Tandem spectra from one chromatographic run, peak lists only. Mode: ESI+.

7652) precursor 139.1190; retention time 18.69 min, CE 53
below 8%: 121.0396
8-33%: 74.0867
above 33% of base peak: 92.1103

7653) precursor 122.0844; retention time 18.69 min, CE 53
below 8%: 50.7971 51.8426 63.0023 71.7553 93.8073
8-33%: 59.0680
above 33% of base peak: 77.0913

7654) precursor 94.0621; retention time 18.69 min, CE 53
above 33% of base peak: 52.0186 61.4465 85.8371

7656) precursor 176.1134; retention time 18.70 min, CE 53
below 8%: 57.0521 76.9435 100.0939 101.0693 163.9021
8-33%: 92.0021 98.0781
above 33% of base peak: 111.0812 129.1047

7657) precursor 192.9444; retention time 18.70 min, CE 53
above 33% of base peak: 62.0030 81.0056 92.0050 138.0244

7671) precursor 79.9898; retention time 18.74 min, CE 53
above 33% of base peak: 59.5715 61.1668 70.1837 71.0463 73.3264

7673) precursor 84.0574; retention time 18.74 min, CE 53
above 33% of base peak: 50.0039 56.0498 84.0559

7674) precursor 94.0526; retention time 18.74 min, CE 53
above 33% of base peak: 52.2201 88.1820 92.0006

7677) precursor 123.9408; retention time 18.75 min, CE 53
below 8%: 92.0003 103.8810
8-33%: 59.0680 109.8768
above 33% of base peak: 77.0913

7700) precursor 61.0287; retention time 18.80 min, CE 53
8-33%: 50.3863
above 33% of base peak: 61.0287

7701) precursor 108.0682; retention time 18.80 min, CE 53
above 33% of base peak: 63.0000 75.6877 76.1408 79.0411 101.2909

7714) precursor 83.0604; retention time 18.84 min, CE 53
8-33%: 50.4138
above 33% of base peak: 83.0604

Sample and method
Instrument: Thermo Q Exactive Orbitrap
Run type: blank
Title: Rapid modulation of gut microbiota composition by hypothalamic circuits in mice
